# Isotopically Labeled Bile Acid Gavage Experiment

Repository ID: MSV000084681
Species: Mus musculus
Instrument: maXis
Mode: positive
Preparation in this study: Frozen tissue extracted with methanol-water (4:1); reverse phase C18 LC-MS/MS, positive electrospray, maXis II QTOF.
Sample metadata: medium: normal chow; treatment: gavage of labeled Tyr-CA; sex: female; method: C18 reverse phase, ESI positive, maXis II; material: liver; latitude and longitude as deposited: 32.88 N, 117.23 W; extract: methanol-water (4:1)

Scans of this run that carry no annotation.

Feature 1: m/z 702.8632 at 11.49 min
strong (>30%): 226.9515
medium (5-30%): 158.9645 294.9393 362.9245 430.9131
weak (<5%): 90.9765 227.9561

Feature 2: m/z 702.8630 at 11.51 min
strong (>30%): 226.9520
medium (5-30%): 158.9646 362.9275 430.9132
weak (<5%): 90.9774 123.0425 195.1005 197.0809 227.9557 294.9380 615.4904

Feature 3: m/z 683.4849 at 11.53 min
strong (>30%): 615.4968 616.5002
medium (5-30%): 617.5031
weak (<5%): 90.9777 158.9649 226.9510 337.2744

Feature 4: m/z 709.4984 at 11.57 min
strong (>30%): 641.5114 642.5155
medium (5-30%): 226.9513 643.5185
weak (<5%): 90.9764 200.9531

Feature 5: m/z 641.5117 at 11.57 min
strong (>30%): 641.5109
medium (5-30%): 158.9626 226.9514 337.2708
weak (<5%): 90.9771 123.0415 162.9984 200.9504 207.0951 209.0784 211.0571 223.0914 243.9421 283.2675 298.9783 359.2588 437.1936 638.5536

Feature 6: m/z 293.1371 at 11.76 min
strong (>30%): 90.9770
medium (5-30%): 158.9635 179.0670 237.1098
weak (<5%): 123.0421 221.1157 226.9484 235.0924 238.1264 291.1279 293.1369

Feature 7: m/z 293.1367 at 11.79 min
strong (>30%): 90.9770 158.9641
medium (5-30%): 179.0667 226.9543 237.1075 293.1344
weak (<5%): 115.9647 123.0429 195.0987 235.0921 235.1332 236.0984 291.1548

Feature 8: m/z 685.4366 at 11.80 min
strong (>30%): 226.9524 685.4346
medium (5-30%): 158.9639 200.9513 216.9260
weak (<5%): 90.9770 123.0423 132.9870 197.0769 217.0831 237.1112 253.1050 267.1191 336.9297 352.8958 355.1418 683.3196 683.6226

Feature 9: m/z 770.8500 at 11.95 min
strong (>30%): 226.9517
medium (5-30%): 90.9763 158.9639 294.9389 362.9275 430.9144
weak (<5%): 200.9523 227.9567

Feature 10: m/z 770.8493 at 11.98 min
strong (>30%): 226.9520
medium (5-30%): 158.9634 294.9380 362.9271 430.9140
weak (<5%): 90.9779 200.9552 227.9556

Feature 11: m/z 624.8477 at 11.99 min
strong (>30%): 226.9525 622.0276
medium (5-30%): 90.9774 158.9637 200.9522 216.9237 218.9193 455.9867 540.0040 623.0280
weak (<5%): 165.0523 285.9288 336.9321 352.8994 413.9795 477.9892 558.0129 621.4177

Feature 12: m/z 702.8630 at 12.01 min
strong (>30%): 226.9516
medium (5-30%): 90.9768 158.9646 294.9394 362.9277
weak (<5%): 227.9560 430.9149

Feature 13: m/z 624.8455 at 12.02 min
strong (>30%): 226.9519 622.0292
medium (5-30%): 90.9778 158.9655 200.9526 216.9229 218.9200 477.9890 540.0057 623.0356
weak (<5%): 123.0424 132.9865 237.1072 352.8970 413.9805 422.8849 455.9850 558.0123

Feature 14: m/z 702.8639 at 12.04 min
strong (>30%): 226.9521
medium (5-30%): 90.9773 158.9642 294.9405 362.9265 430.9128
weak (<5%): 200.9514 227.9562

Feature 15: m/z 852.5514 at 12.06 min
strong (>30%): 146.9825 669.4864 670.4882 782.5655 793.4755 852.5492
medium (5-30%): 86.0963 226.9525 378.9185 599.5013 647.5035 648.5078 671.4941 723.4919 781.5551 783.5685 794.4808 795.4807

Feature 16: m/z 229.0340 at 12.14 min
strong (>30%): 162.9929 164.9914 172.9884
medium (5-30%): 144.9826 163.9961 174.9868
weak (<5%): 90.9771 146.9805 173.9909 227.0359 229.0329

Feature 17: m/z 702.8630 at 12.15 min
strong (>30%): 226.9519
medium (5-30%): 90.9768 158.9646 362.9265 430.9138
weak (<5%): 227.9555 294.9396
